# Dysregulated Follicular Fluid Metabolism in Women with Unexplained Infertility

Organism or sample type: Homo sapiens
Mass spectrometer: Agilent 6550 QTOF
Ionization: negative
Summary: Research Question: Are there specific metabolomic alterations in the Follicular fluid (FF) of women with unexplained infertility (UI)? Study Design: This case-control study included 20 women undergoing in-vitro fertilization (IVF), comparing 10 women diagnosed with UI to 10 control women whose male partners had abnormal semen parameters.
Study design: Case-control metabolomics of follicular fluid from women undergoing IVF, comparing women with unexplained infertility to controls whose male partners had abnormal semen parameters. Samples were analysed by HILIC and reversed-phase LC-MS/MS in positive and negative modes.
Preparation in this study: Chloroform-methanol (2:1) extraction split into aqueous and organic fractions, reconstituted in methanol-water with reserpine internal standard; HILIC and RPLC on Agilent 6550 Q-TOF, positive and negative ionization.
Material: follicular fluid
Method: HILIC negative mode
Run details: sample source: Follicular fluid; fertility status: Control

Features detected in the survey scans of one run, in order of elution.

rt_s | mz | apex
872 | 405.1659 | 3.0e2
874 | 242.1717 | 5.2e2
874 | 268.0791 | 5.1e2
874 | 383.1742 | 3.7e2
874 | 209.0237 | 3.7e2
874 | 245.0386 | 3.2e2
875 | 275.0474 | 1.1e3
875 | 290.0613 | 1.0e3
875 | 115.0000 | 6.6e2
875 | 190.9936 | 6.5e2
875 | 317.0214 | 6.1e2
875 | 129.0342 | 5.3e2
875 | 318.0544 | 4.9e2
875 | 518.0564 | 4.6e2
875 | 118.9780 | 3.3e2
876 | 442.0622 | 6.3e2
876 | 574.2673 | 3.9e2
876 | 372.0973 | 3.0e2
880 | 221.0624 | 4.7e2
880 | 503.0618 | 3.8e2
880 | 332.9100 | 3.4e2
881 | 334.1373 | 5.1e2
881 | 731.0174 | 3.1e2
882 | 375.0955 | 8.3e2
882 | 273.0316 | 4.5e2
882 | 352.1128 | 4.2e2
882 | 344.0346 | 3.0e2
884 | 251.0321 | 1.3e3
884 | 193.0438 | 7.8e2
884 | 444.0944 | 4.4e2
884 | 504.2016 | 4.3e2
884 | 516.5538 | 3.8e2
884 | 166.0461 | 3.1e2
886 | 187.9372 | 4.4e2
886 | 207.0276 | 3.5e2
886 | 221.8978 | 2.9e2
887 | 436.0661 | 6.4e2
887 | 419.0707 | 5.9e2
887 | 428.1192 | 3.9e2
887 | 544.2026 | 3.2e2
887 | 370.1086 | 3.2e2
888 | 414.1075 | 7.1e2
888 | 287.0630 | 5.2e2
888 | 376.1496 | 4.7e2
888 | 437.1942 | 4.2e2
888 | 217.1003 | 4.0e2
888 | 487.5575 | 3.4e2
892 | 258.0921 | 1.7e3
892 | 205.0277 | 7.5e2
892 | 277.0477 | 7.3e2
892 | 267.0678 | 6.7e2
892 | 245.0901 | 6.6e2
892 | 461.1579 | 6.0e2
892 | 263.8817 | 3.5e2
892 | 238.9083 | 3.1e2
893 | 165.0355 | 1.7e3
893 | 203.7946 | 5.6e2
893 | 255.0110 | 4.6e2
893 | 474.1610 | 4.5e2
893 | 375.8931 | 4.3e2
893 | 490.1529 | 3.1e2
894 | 378.0858 | 5.7e2
894 | 356.9890 | 4.2e2
894 | 401.0687 | 3.5e2
895 | 261.0501 | 8.8e2
895 | 256.0544 | 6.8e2
895 | 297.0780 | 6.7e2
895 | 383.1755 | 5.0e2
895 | 198.9504 | 4.4e2
895 | 369.0892 | 4.3e2
895 | 475.1723 | 3.7e2
895 | 474.2078 | 3.2e2
896 | 129.0160 | 7.5e2
896 | 332.1016 | 4.0e2
896 | 305.1146 | 3.3e2
898 | 329.0821 | 1.0e3
898 | 402.1300 | 9.6e2
898 | 379.0773 | 9.1e2
898 | 215.0247 | 8.6e2
898 | 309.0432 | 6.0e2
898 | 332.0689 | 4.9e2
898 | 212.9228 | 4.8e2
898 | 450.0654 | 4.6e2
898 | 342.0167 | 4.5e2
898 | 118.9768 | 4.1e2
898 | 278.0641 | 3.7e2
899 | 331.1025 | 1.2e3
899 | 516.5593 | 6.6e2
899 | 242.1699 | 5.3e2
899 | 153.0164 | 4.8e2
899 | 234.9853 | 4.1e2
899 | 123.8986 | 3.8e2
903 | 405.1739 | 5.5e2
903 | 314.1411 | 5.4e2
903 | 404.1380 | 4.8e2
903 | 126.0197 | 4.4e2
903 | 259.1009 | 4.0e2
903 | 175.8358 | 3.7e2
903 | 339.1192 | 2.9e2
904 | 333.1005 | 7.0e2
904 | 234.9149 | 5.7e2
904 | 310.0898 | 4.2e2
904 | 515.0522 | 3.6e2
905 | 196.0458 | 8.6e2
905 | 360.1000 | 7.4e2
905 | 254.0181 | 5.9e2
905 | 317.0219 | 5.7e2
905 | 217.0258 | 5.0e2
905 | 437.0712 | 4.2e2
905 | 263.0462 | 3.9e2
905 | 110.0211 | 3.9e2
905 | 503.0650 | 3.5e2
905 | 365.0386 | 3.1e2
905 | 445.1769 | 3.0e2
907 | 419.1172 | 6.5e2
907 | 488.1559 | 6.0e2
907 | 306.0548 | 6.0e2
907 | 190.0560 | 5.9e2
907 | 263.1006 | 5.7e2
907 | 455.2076 | 5.2e2
907 | 445.0641 | 5.1e2
907 | 318.0547 | 4.8e2
908 | 177.0358 | 1.4e3
908 | 179.0513 | 6.4e2
908 | 335.1202 | 6.1e2
908 | 457.1800 | 4.8e2
908 | 211.9697 | 4.8e2
908 | 150.8851 | 4.6e2
908 | 263.8836 | 4.6e2
908 | 450.0948 | 4.4e2
908 | 502.0685 | 3.9e2
909 | 251.0340 | 9.1e2
909 | 442.0974 | 7.3e2
909 | 431.1213 | 7.2e2
909 | 187.0648 | 5.8e2
909 | 473.1726 | 5.7e2
909 | 419.0775 | 5.5e2
909 | 166.0446 | 4.0e2
911 | 296.0271 | 4.2e2
915 | 401.1237 | 5.1e2
915 | 221.8988 | 3.7e2
915 | 601.2360 | 3.6e2
915 | 442.5662 | 3.5e2
915 | 329.0046 | 3.5e2
916 | 147.0256 | 7.5e2
917 | 173.0059 | 8.7e2
917 | 524.5625 | 5.6e2
917 | 257.9199 | 5.4e2
917 | 369.0969 | 4.2e2
917 | 544.2108 | 2.8e2
918 | 124.9874 | 4.4e2
918 | 525.2460 | 3.3e2
919 | 268.0797 | 5.2e2
919 | 817.1295 | 4.5e2
919 | 100.0736 | 4.5e2
919 | 428.1197 | 3.9e2
919 | 166.0464 | 3.9e2
920 | 189.0194 | 1.2e3
920 | 375.0950 | 7.3e2
920 | 277.0497 | 5.7e2
920 | 229.1121 | 4.9e2
920 | 173.8380 | 4.5e2
920 | 342.0200 | 4.4e2
920 | 175.8359 | 3.7e2
920 | 427.2115 | 3.4e2
921 | 251.0314 | 9.6e2
921 | 442.0656 | 7.3e2
921 | 473.0603 | 5.7e2
921 | 259.9138 | 4.1e2
921 | 323.0687 | 4.1e2
921 | 260.9144 | 2.9e2
923 | 305.1122 | 3.0e2
923 | 545.2444 | 2.8e2
927 | 196.0495 | 8.6e2
927 | 238.0460 | 6.1e2
927 | 310.0902 | 5.7e2
927 | 488.1604 | 5.6e2
927 | 330.9157 | 4.0e2
927 | 299.0189 | 3.8e2
927 | 358.0871 | 3.5e2
927 | 217.1030 | 3.3e2
928 | 282.0368 | 9.5e2
928 | 309.0404 | 5.2e2
928 | 370.1064 | 4.0e2
928 | 157.8591 | 3.7e2
928 | 212.9238 | 3.7e2
928 | 150.8861 | 3.5e2
928 | 138.8563 | 3.4e2
930 | 371.1001 | 8.5e2
930 | 395.0883 | 5.3e2
930 | 437.0706 | 4.7e2
930 | 292.0970 | 4.6e2
930 | 245.0389 | 3.5e2
930 | 215.0635 | 3.2e2
930 | 381.0959 | 3.1e2
930 | 449.0919 | 3.1e2
931 | 424.0862 | 5.1e2
931 | 333.1035 | 5.0e2
931 | 365.0438 | 3.6e2
932 | 198.8034 | 1.4e3
